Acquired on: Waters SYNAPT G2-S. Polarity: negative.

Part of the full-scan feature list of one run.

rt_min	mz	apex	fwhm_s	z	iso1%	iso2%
5.21	333.130	2.4e2	11	-	-	-
5.21	445.208	2.4e2	17	-	-	-
5.23	391.198	1.9e3	5	1	19	8
5.23	320.154	1.2e3	5	-	-	-
5.23	200.129	1.1e3	5	-	-	-
5.23	443.193	7.0e2	10	-	-	-
5.23	191.110	3.4e2	9	-	-	-
5.23	389.181	3.2e2	7	-	-	-
5.23	130.087	2.6e2	6	-	-	-
5.23	271.063	2.5e2	7	-	-	-
5.23	395.173	2.4e2	6	-	-	-
5.24	284.150	2.8e3	6	1	18	-
5.24	475.088	8.8e2	9	1	23	-
5.24	334.132	8.8e2	10	1	33	-
5.24	399.167	5.0e2	6	-	-	-
5.24	269.140	4.6e2	11	-	-	-
5.24	429.176	4.1e2	4	-	-	-
5.24	146.961	2.3e2	22	-	-	-
5.26	355.140	2.6e3	5	1	15	-
5.26	435.226	9.8e2	12	-	-	-
5.26	162.023	3.8e2	6	-	-	-
5.26	356.115	3.0e2	8	-	-	-
5.26	288.127	2.5e2	4	-	-	-
5.26	283.156	2.4e2	14	-	-	-
5.28	373.187	1.5e3	6	1	28	-
5.28	270.135	1.0e3	7	-	-	-
5.28	155.023	2.6e2	19	-	-	-
5.28	297.173	2.6e2	15	-	-	-
5.30	245.140	1.3e3	6	-	-	-
5.30	256.155	7.3e2	9	-	-	-
5.30	329.028	7.2e2	16	-	-	-
5.30	282.135	4.9e2	6	-	-	-
5.30	297.168	2.8e2	14	-	-	-
5.30	299.186	2.5e2	9	-	-	-
5.31	339.109	1.2e3	6	-	-	-
5.31	495.127	6.8e2	7	-	-	-
5.34	266.140	2.6e3	5	1	21	-
5.36	263.129	1.0e3	6	-	-	-
5.36	254.101	6.9e2	7	-	-	-
5.36	347.187	6.0e2	5	-	-	-
5.36	259.097	6.0e2	6	-	-	-
5.36	267.124	4.5e2	10	-	-	-
5.36	255.161	4.4e2	4	-	-	-
5.36	260.989	4.2e2	14	-	-	-
5.36	455.097	3.7e2	6	-	-	-
5.36	316.072	3.5e2	7	-	-	-
5.36	227.129	2.9e2	18	-	-	-
5.38	433.115	2.8e3	7	1	34	-
5.38	157.122	5.4e2	4	-	-	-
5.38	271.116	4.8e2	4	-	-	-
5.38	343.140	3.5e2	6	-	-	-
5.39	533.062	6.6e2	6	-	-	-
5.39	547.078	6.1e2	7	-	-	-
5.39	495.058	5.6e2	5	1	21	-
5.39	385.187	4.1e2	8	-	-	-
5.39	271.062	2.9e2	20	-	-	-
5.39	539.081	2.8e2	4	-	-	-
5.41	473.073	2.8e3	6	1	28	9
5.41	109.029	2.1e3	83	1	8	-
5.41	297.040	1.2e3	6	1	24	-
5.41	783.126	1.2e3	6	1	46	26
5.41	253.145	1.2e3	4	-	-	-
5.41	487.065	9.8e2	5	-	-	-
5.41	191.144	8.4e2	5	-	-	-
5.41	899.226	8.1e2	4	-	-	-
5.41	805.106	5.3e2	8	-	-	-
5.41	923.213	2.9e2	3	-	-	-
5.41	598.125	2.6e2	21	-	-	-
5.41	461.146	2.4e2	9	-	-	-
5.43	201.113	2.6e3	5	1	10	-
5.43	255.056	2.5e3	5	-	-	-
5.43	299.056	4.4e2	10	-	-	-
5.43	383.011	3.8e2	12	-	-	-
5.43	289.067	3.4e2	5	-	-	-
5.43	265.106	3.2e2	6	-	-	-
5.44	221.080	3.8e3	4	1	10	-
5.44	199.097	3.6e3	5	1	9	-
5.44	439.162	1.9e3	6	1	24	-
5.44	555.100	4.6e2	4	-	-	-
5.44	237.054	4.1e2	7	-	-	-
5.44	571.062	3.2e2	7	-	-	-
5.44	137.097	2.6e2	20	-	-	-
5.46	473.147	3.0e3	7	-	-	-
5.46	113.024	1.1e3	7	-	-	-
5.46	260.096	7.9e2	13	-	-	-
5.46	283.052	7.0e2	4	-	-	-
5.46	280.119	5.3e2	6	-	-	-
5.46	727.077	3.9e2	7	-	-	-
5.46	211.097	3.2e2	6	-	-	-
5.48	410.129	3.7e3	8	1	24	-
5.48	527.084	2.0e3	6	1	34	-
5.48	175.025	1.4e3	9	-	-	-
5.48	351.051	9.6e2	6	-	-	-
5.48	439.069	8.9e2	6	-	-	-
5.48	149.024	6.0e2	5	-	-	-
5.48	285.172	4.6e2	6	-	-	-
5.48	369.120	3.7e2	9	-	-	-
5.48	423.169	3.0e2	5	-	-	-
5.48	253.533	2.5e2	10	-	-	-
5.48	261.114	2.4e2	6	-	-	-
5.50	251.129	3.5e2	9	-	-	-
5.50	415.198	3.4e2	10	-	-	-
5.50	333.641	2.9e2	10	-	-	-
5.50	691.025	2.8e2	9	-	-	-
5.52	387.167	1.4e3	6	-	-	-
5.52	243.124	8.7e2	12	-	-	-
5.52	273.172	5.8e2	9	-	-	-
5.52	509.017	5.0e2	6	-	-	-
5.52	313.166	4.0e2	6	-	-	-
5.52	530.955	3.0e2	10	-	-	-
5.52	365.036	2.7e2	7	-	-	-
5.52	463.969	2.4e2	21	-	-	-
5.54	333.633	3.9e2	20	-	-	-
5.54	268.156	3.0e2	11	-	-	-
5.54	253.581	2.9e2	15	-	-	-
5.54	333.658	2.8e2	13	-	-	-
5.56	459.234	5.4e2	4	-	-	-
5.56	695.176	5.2e2	14	-	-	-
5.56	259.098	4.5e2	4	-	-	-
5.56	333.085	4.3e2	13	-	-	-
5.56	253.514	3.2e2	11	-	-	-
5.56	283.118	2.4e2	6	-	-	-
5.58	242.140	2.5e3	5	1	14	-
5.58	225.055	1.5e3	19	1	14	-
5.58	116.035	9.2e2	4	-	-	-
5.58	400.996	8.9e2	20	-	-	-
5.58	337.009	6.5e2	22	-	-	-
5.58	333.722	6.0e2	10	-	-	-
5.58	667.023	4.3e2	11	-	-	-
5.58	333.033	4.1e2	18	-	-	-
5.58	270.136	3.8e2	6	-	-	-
5.58	372.149	2.6e2	10	-	-	-
5.59	690.009	2.2e3	14	1	42	13
5.59	196.098	9.4e2	4	-	-	-
5.59	397.148	6.0e2	5	-	-	-
5.59	453.175	5.3e2	6	-	-	-
5.59	333.734	3.4e2	9	-	-	-
5.59	333.554	2.6e2	17	-	-	-
5.61	459.094	1.5e3	5	1	36	-
5.61	462.966	1.3e3	22	-	-	-
5.61	209.061	1.2e3	21	-	-	-
5.61	704.979	8.0e2	18	1	27	32
5.61	447.131	7.2e2	5	-	-	-
5.61	413.183	6.3e2	5	-	-	-
5.61	196.052	6.1e2	17	-	-	-
5.61	167.050	4.9e2	19	-	-	-
5.61	262.112	4.7e2	16	-	-	-
5.61	712.083	4.6e2	16	1	41	-
5.61	333.668	4.3e2	15	-	-	-
5.61	229.145	4.1e2	4	-	-	-
5.61	387.199	4.0e2	13	-	-	-
5.61	421.116	4.0e2	5	-	-	-
5.61	587.067	3.7e2	14	1	45	-
5.61	333.544	3.6e2	15	-	-	-
5.61	513.077	3.6e2	7	-	-	-
5.61	698.069	3.2e2	18	-	-	-
5.61	333.571	3.1e2	17	-	-	-
5.61	373.149	2.8e2	4	-	-	-
5.61	239.094	2.6e2	11	-	-	-
5.61	696.181	2.5e2	15	-	-	-
5.63	245.140	2.0e3	11	-	-	-
5.63	223.040	1.7e3	24	-	-	-
5.63	343.120	1.4e3	3	-	-	-
5.63	252.043	1.1e3	8	-	-	-
5.63	511.085	8.8e2	5	-	-	-
5.63	208.053	7.4e2	25	-	-	-
5.63	254.140	5.7e2	6	-	-	-
5.63	452.959	5.7e2	20	-	-	-
5.63	333.687	4.2e2	15	-	-	-
5.63	333.675	4.2e2	12	-	-	-
5.63	577.117	3.8e2	14	-	-	-
5.63	333.586	3.2e2	20	-	-	-
5.63	333.255	3.0e2	14	-	-	-
5.63	352.016	2.6e2	5	-	-	-
5.64	267.066	2.0e3	5	-	-	-
5.64	175.025	1.5e3	7	-	-	-
5.64	195.045	1.5e3	24	-	-	-
5.64	777.115	1.3e3	5	-	-	-
5.64	166.087	8.4e2	4	-	-	-
5.64	355.119	7.3e2	4	-	-	-
5.64	799.095	7.1e2	4	-	-	-
5.64	299.186	5.4e2	6	-	-	-
5.64	333.740	5.2e2	12	-	-	-
5.64	373.185	4.0e2	9	-	-	-
5.64	433.115	4.0e2	7	-	-	-
5.64	405.177	3.8e2	13	-	-	-
5.64	333.525	3.2e2	8	-	-	-
5.66	224.047	2.0e3	23	-	-	-
5.66	373.130	1.8e3	5	-	-	-
5.66	555.097	1.0e3	5	-	-	-
5.66	285.041	8.3e2	7	-	-	-
5.66	695.183	5.0e2	11	-	-	-
5.66	382.105	4.2e2	10	-	-	-
5.66	412.965	3.1e2	11	-	-	-
5.66	253.510	2.9e2	17	-	-	-
5.68	221.080	3.0e3	4	-	-	-
5.68	507.152	1.3e3	5	-	-	-
5.68	445.246	1.3e3	5	-	-	-
5.68	415.190	7.9e2	11	-	-	-
5.68	445.079	7.8e2	6	-	-	-
